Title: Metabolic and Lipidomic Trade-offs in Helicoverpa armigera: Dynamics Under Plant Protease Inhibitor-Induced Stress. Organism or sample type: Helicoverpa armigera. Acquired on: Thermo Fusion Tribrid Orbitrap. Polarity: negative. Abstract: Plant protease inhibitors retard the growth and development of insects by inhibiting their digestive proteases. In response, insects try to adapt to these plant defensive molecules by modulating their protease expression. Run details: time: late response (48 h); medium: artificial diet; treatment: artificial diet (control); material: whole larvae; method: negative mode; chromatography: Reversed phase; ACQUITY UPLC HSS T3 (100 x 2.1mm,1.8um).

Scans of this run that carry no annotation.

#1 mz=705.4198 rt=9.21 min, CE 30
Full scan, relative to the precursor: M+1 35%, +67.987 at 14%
Ion m/z,I (%)
605.178,14.8
423.288,18.0
259.962,14.1
250.058,14.6
245.219,14.0
239.230,12.2
162.023,11.4
151.193,13.0
112.985,100.0
102.956,19.3

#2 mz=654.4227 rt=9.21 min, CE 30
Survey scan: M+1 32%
Ion m/z,I (%)
380.285,100.0
273.897,80.9
255.967,90.9
161.012,94.2
104.075,80.9

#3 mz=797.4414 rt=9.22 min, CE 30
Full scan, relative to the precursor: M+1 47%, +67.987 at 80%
Ion m/z,I (%)
661.521,17.5
615.462,22.2
349.236,38.5
333.206,22.9
311.223,100.0
281.248,29.5
233.116,32.9
148.848,17.4
148.842,25.2
148.837,31.1
148.829,40.8
148.824,24.9
148.818,16.6
112.986,65.4

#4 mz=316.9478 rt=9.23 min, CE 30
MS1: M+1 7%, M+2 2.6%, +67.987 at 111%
Ion m/z,I (%)
112.985,100.0

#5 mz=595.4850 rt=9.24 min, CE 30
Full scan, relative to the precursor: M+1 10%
Ion m/z,I (%)
595.494,14.4
331.249,7.6
330.238,3.2
313.240,100.0
312.226,45.9
311.223,26.1
294.215,3.6
293.212,4.1
283.255,14.5
282.252,21.8
281.249,69.6
211.134,3.6
172.106,4.2
171.103,6.6

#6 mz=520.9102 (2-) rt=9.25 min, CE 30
Ion m/z,I (%)
316.948,6.6
248.961,61.3
180.973,34.9
173.493,2.6
173.484,4.4
112.985,100.0

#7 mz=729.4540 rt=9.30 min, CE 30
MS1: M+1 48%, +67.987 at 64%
Ion m/z,I (%)
661.518,16.8
615.461,37.0
472.391,11.0
349.236,18.2
333.206,15.9
311.223,100.0
281.249,30.8
279.232,10.2
273.998,10.7
233.116,17.8
205.099,9.8
193.084,12.5
176.953,9.9
112.985,54.6

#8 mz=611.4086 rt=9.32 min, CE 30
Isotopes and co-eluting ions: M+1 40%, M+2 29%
Ion m/z,I (%)
579.432,93.8
571.271,99.6
539.410,100.0
510.486,100.0
424.920,97.9
274.940,92.1
228.060,91.2
107.022,79.3
75.923,90.6

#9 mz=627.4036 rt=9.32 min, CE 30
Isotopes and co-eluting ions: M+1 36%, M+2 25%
Ion m/z,I (%)
627.394,100.0
540.920,52.2
399.172,48.4
382.914,50.1
324.951,51.4
321.891,50.6
139.007,56.5
107.002,50.2

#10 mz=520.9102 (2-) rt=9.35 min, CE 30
Ion m/z,I (%)
316.948,7.3
248.960,60.9
180.973,39.5
173.489,3.1
112.985,100.0

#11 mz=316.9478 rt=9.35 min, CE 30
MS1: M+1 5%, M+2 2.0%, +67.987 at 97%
Ion m/z,I (%)
173.490,3.2
112.985,100.0

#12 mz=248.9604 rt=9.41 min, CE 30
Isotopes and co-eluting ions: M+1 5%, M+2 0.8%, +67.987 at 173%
Ion m/z,I (%)
173.493,4.0
173.484,5.3
112.985,100.0

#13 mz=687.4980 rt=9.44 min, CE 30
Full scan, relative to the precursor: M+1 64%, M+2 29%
Ion m/z,I (%)
680.464,32.2
664.494,35.8
572.575,32.8
551.296,38.1
363.302,53.1
305.029,32.1
279.233,66.7
163.037,28.0
158.819,28.4
155.082,31.9
149.171,36.8
145.062,57.7
127.051,100.0
87.091,28.5

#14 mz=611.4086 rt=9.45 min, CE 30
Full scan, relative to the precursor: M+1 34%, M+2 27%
Ion m/z,I (%)
578.430,94.4
550.358,85.4
319.973,100.0
220.215,74.8
220.181,76.0
131.969,91.0
108.067,79.3
106.857,85.0
101.894,83.3

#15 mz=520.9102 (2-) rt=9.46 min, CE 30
Ion m/z,I (%)
316.948,8.3
248.960,59.7
180.973,36.4
173.492,3.2
173.483,2.4
112.985,100.0

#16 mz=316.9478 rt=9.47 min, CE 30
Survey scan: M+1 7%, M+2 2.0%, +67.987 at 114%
Ion m/z,I (%)
173.484,2.2
112.985,100.0

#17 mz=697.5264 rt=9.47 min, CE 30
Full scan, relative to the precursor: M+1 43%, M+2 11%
Ion m/z,I (%)
629.462,51.5
493.334,58.2
459.295,11.6
441.285,37.5
281.249,100.0
272.841,10.2
254.218,11.3
149.998,11.1
140.011,17.8
139.931,10.6
88.867,11.7

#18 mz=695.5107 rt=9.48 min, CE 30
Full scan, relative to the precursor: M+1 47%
Ion m/z,I (%)
584.009,6.7
465.766,6.0
407.181,7.4
395.339,7.3
325.177,6.1
311.223,43.6
293.214,9.8
282.259,6.8
281.249,100.0
262.727,6.3
216.926,5.7
215.242,5.5
117.062,6.2
88.964,5.9

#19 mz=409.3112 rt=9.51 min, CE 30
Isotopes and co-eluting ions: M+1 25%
Ion m/z,I (%)
409.311,100.0
197.210,2.7
191.203,2.6
189.996,2.9
162.021,2.7
134.907,2.8

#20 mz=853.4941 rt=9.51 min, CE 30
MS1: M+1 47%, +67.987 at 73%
Ion m/z,I (%)
765.614,6.4
743.904,8.8
738.055,8.1
657.499,17.8
630.094,7.9
539.750,7.6
411.184,8.4
397.834,6.6
261.010,7.3
112.985,100.0
79.069,7.1

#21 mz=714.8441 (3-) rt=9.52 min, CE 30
Ion m/z,I (%)
506.460,15.4
374.907,27.4
316.948,18.5
306.919,100.0
279.233,87.2
248.960,25.0
238.932,81.0
173.484,23.5
148.849,16.2
148.843,21.9
148.838,18.1
148.831,47.2
148.825,16.8
112.985,18.8

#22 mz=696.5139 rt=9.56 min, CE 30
Ion m/z,I (%)
614.342,31.8
429.719,34.2
411.989,31.2
406.440,34.5
293.916,33.0
292.108,31.0
282.253,76.9
281.248,100.0
223.934,36.2
155.957,32.4

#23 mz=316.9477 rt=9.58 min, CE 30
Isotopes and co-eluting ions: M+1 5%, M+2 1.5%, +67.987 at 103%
Ion m/z,I (%)
112.985,100.0

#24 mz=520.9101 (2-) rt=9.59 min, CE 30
Ion m/z,I (%)
316.947,5.9
248.960,56.4
180.973,36.2
173.489,3.3
112.985,100.0

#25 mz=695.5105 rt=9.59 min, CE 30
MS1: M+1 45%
Ion m/z,I (%)
642.293,8.5
523.591,9.8
423.308,19.2
355.322,23.6
311.223,34.9
293.213,7.9
281.249,100.0
265.217,8.1
185.062,7.9
168.842,6.7
126.010,8.7
112.985,9.8

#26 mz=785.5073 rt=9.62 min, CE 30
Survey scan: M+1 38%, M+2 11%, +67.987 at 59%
Ion m/z,I (%)
657.496,24.0
631.061,10.1
616.671,9.6
534.259,10.0
342.861,9.4
301.814,8.2
275.858,9.1
221.140,9.1
112.985,100.0
94.936,8.5

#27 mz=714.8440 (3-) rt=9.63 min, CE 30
Ion m/z,I (%)
1999.074,13.6
1508.904,11.7
668.510,15.7
540.909,11.6
374.907,26.8
316.947,15.6
306.920,92.7
279.233,32.4
248.960,14.3
238.932,100.0
180.973,18.3
173.486,21.0
170.944,17.2
102.956,14.3

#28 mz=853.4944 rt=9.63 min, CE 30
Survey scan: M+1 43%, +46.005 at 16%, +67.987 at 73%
Ion m/z,I (%)
682.960,13.1
654.847,13.5
537.108,13.8
355.655,13.4
293.948,16.2
261.974,20.2
200.914,13.3
200.792,12.5
112.986,100.0
92.909,12.7

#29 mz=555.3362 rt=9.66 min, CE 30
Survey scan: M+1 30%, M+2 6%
Ion m/z,I (%)
555.336,100.0
540.860,4.8
364.941,4.2
350.842,6.4
339.327,31.2
288.246,4.2
274.206,3.8
228.883,4.5

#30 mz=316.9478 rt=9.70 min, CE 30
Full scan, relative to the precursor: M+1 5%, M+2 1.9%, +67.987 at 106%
Ion m/z,I (%)
112.985,100.0

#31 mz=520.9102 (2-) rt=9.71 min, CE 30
Ion m/z,I (%)
316.948,7.8
248.960,57.9
180.973,35.4
173.489,6.5
112.985,100.0

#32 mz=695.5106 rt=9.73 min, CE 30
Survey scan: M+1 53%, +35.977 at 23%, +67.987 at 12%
Ion m/z,I (%)
423.309,48.5
355.322,38.4
342.930,30.3
311.224,32.3
281.250,100.0
265.217,32.1
207.989,30.8
175.134,31.7

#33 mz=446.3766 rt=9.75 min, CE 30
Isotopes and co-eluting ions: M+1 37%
Ion m/z,I (%)
446.377,100.0
330.750,1.3
163.076,2.8
135.873,1.3
109.047,1.2
104.007,1.3
88.978,1.1
87.955,1.1

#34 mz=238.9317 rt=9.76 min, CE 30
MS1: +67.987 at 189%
Ion m/z,I (%)
197.103,8.0
195.139,19.5
178.147,8.4
158.925,100.0
152.012,7.3
102.957,60.0
81.087,7.6
80.926,7.7

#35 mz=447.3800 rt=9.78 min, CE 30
Ion m/z,I (%)
447.380,100.0
405.991,6.2
367.741,6.5
328.200,6.5
321.721,6.4
306.042,6.5
184.171,5.5
174.956,93.2

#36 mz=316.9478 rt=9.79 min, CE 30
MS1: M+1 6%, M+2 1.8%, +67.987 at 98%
Ion m/z,I (%)
112.985,100.0

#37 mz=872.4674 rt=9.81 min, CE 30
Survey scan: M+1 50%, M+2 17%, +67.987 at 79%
Ion m/z,I (%)
736.492,20.4
591.333,2.1
476.279,5.8
474.264,4.7
435.369,2.2
405.773,2.1
279.233,100.0
277.217,99.4
196.038,2.4
140.011,2.8

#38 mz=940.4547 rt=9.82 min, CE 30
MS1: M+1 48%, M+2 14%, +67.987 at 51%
Ion m/z,I (%)
736.491,37.7
630.794,4.2
279.233,83.1
277.217,100.0
245.019,3.6
222.016,4.4
166.178,3.4
145.013,3.7
112.985,26.9

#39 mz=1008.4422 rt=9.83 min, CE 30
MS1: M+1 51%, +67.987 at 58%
Ion m/z,I (%)
736.492,75.6
726.685,11.3
474.261,13.7
446.309,9.9
426.875,9.9
318.093,10.5
286.753,10.3
279.233,84.7
277.217,100.0
173.115,10.4
112.985,57.8

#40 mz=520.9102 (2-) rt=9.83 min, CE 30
Ion m/z,I (%)
892.763,2.0
843.895,2.1
758.214,2.2
316.948,6.8
248.960,57.1
180.973,33.2
173.493,3.2
173.484,9.4
112.985,100.0

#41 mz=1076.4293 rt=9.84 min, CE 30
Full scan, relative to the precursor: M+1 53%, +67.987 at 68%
Ion m/z,I (%)
823.980,24.1
736.492,83.3
530.131,22.8
476.038,22.2
406.091,22.0
406.061,28.8
379.752,22.8
279.233,68.2
277.217,100.0
195.114,21.2
180.973,20.3
171.854,18.7
158.905,19.8
112.985,79.9

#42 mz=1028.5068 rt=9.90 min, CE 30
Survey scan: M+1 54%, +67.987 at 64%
Ion m/z,I (%)
816.692,4.8
767.429,5.2
496.435,4.8
407.492,5.6
402.333,4.7
399.442,4.8
388.878,4.2
375.879,4.4
180.972,7.0
166.812,4.2
143.913,4.2
112.985,100.0
87.934,4.4
85.039,4.6

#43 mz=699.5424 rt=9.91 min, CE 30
Ion m/z,I (%)
631.483,100.0
484.244,5.6
277.218,9.0
242.012,5.6
148.858,6.6
148.851,10.4
148.843,13.0
148.836,21.8
148.827,15.3
148.820,10.4
148.812,7.3
140.012,14.5
134.035,5.5
78.959,9.1

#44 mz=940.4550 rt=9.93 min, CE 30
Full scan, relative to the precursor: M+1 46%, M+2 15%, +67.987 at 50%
Ion m/z,I (%)
903.676,11.6
825.777,10.9
736.493,28.6
593.649,10.8
566.233,10.2
445.117,10.2
407.400,9.3
406.375,12.4
325.101,9.5
292.277,9.3
279.233,78.0
277.217,100.0
112.985,16.6
92.922,8.7

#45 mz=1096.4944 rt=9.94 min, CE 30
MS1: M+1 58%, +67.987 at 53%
Ion m/z,I (%)
544.227,7.7
410.261,7.0
409.389,7.8
322.963,6.5
277.315,6.5
267.023,6.4
248.961,12.1
183.208,6.6
180.973,12.3
123.882,6.7
112.985,100.0

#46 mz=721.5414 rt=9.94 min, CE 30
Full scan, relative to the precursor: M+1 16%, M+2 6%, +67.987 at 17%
Ion m/z,I (%)
661.520,100.0
660.517,9.9
659.512,3.5
170.047,2.2
169.046,2.7
168.043,18.7
78.959,4.6

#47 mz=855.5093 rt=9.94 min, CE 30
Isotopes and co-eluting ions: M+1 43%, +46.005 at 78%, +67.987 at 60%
Ion m/z,I (%)
659.513,22.8
563.112,3.6
296.704,4.0
180.973,5.8
154.149,3.9
148.860,4.6
148.854,5.5
148.848,6.0
148.842,6.6
148.837,7.8
148.829,11.4
148.824,5.9
148.818,3.7
112.986,100.0

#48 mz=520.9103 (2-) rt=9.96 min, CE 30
Ion m/z,I (%)
942.982,4.7
898.025,4.6
796.469,4.5
493.649,4.8
405.508,4.3
323.720,4.7
316.948,6.7
248.960,60.8
199.529,4.7
198.414,4.8
180.973,32.4
173.487,43.6
161.005,5.0
112.985,100.0

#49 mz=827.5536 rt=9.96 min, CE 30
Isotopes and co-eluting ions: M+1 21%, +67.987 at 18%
Ion m/z,I (%)
759.740,11.1
562.706,10.1
405.976,11.8
295.850,10.1
281.240,42.0
280.237,100.0
279.236,71.4
278.220,59.5
277.217,46.7
176.954,11.2
129.832,8.6
96.056,9.8

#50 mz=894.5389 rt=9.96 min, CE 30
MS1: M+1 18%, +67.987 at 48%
Ion m/z,I (%)
541.528,12.8
459.976,11.6
408.444,10.7
406.877,10.9
128.895,11.4
114.990,11.2
113.988,13.4
112.985,100.0
102.101,8.6
86.005,9.3
79.081,8.6

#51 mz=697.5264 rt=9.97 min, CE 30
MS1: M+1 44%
Ion m/z,I (%)
543.242,91.7
533.961,97.7
451.184,100.0
404.444,90.4
258.287,88.9
98.077,90.1

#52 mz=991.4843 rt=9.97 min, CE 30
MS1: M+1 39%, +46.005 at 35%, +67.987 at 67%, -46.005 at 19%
Ion m/z,I (%)
978.335,9.3
856.651,8.3
824.506,8.4
674.358,8.3
578.379,9.1
541.816,8.5
406.405,8.2
406.289,8.1
284.039,8.3
252.054,8.7
248.960,12.8
180.973,14.7
154.171,8.3
112.985,100.0

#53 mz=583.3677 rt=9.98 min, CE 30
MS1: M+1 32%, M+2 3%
Ion m/z,I (%)
583.367,100.0
577.210,1.0
505.744,1.1
484.962,1.0
472.330,1.0
367.358,31.4
333.305,0.9
174.956,2.0
113.131,1.1
91.069,0.9
79.957,2.3

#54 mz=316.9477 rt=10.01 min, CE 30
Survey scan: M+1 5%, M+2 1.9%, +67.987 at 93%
Ion m/z,I (%)
112.985,100.0

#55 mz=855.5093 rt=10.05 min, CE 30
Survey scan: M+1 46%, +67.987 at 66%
Ion m/z,I (%)
835.246,4.1
659.515,24.3
423.520,4.0
419.030,3.9
409.485,5.8
396.814,4.0
253.218,4.3
242.234,3.8
191.242,3.8
180.973,4.0
165.905,4.0
112.985,100.0
88.941,3.9

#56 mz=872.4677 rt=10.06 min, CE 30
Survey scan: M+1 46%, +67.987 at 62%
Ion m/z,I (%)
736.491,21.1
693.121,13.5
356.146,12.9
279.233,100.0
277.218,76.6
178.161,12.6
148.857,14.3
148.845,19.5
148.839,26.6
148.833,58.6
148.827,18.8
148.821,25.3
148.815,20.6
148.810,14.5

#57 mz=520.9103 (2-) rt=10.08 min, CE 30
Ion m/z,I (%)
899.096,3.2
563.045,3.1
406.522,4.1
337.923,2.8
316.948,6.4
260.989,2.8
248.960,54.6
236.711,3.3
227.138,2.9
180.973,36.0
173.490,18.7
173.481,4.6
168.030,3.2
112.985,100.0

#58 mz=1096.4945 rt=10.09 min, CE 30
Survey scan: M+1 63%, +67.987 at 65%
Ion m/z,I (%)
627.632,13.1
594.614,15.9
423.384,13.5
300.059,15.0
248.961,15.7
180.973,14.7
148.859,17.8
148.851,26.6
148.843,32.6
148.835,63.3
148.826,34.3
148.818,33.8
148.811,22.8
112.986,100.0

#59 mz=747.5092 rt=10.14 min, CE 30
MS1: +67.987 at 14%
Ion m/z,I (%)
747.513,19.2
281.239,37.7
280.236,100.0
279.233,72.5
257.239,8.6
256.236,31.1
255.233,35.5
208.854,4.3
203.893,4.0
152.996,7.7
107.922,4.7
96.942,4.4
89.969,5.8

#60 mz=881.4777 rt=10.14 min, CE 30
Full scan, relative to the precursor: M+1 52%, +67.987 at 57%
Ion m/z,I (%)
745.502,67.3
621.359,5.9
483.273,7.0
405.750,5.6
391.226,5.3
360.903,5.2
350.659,6.7
279.233,100.0
255.233,39.7
152.996,7.9
136.141,5.5
112.985,23.7
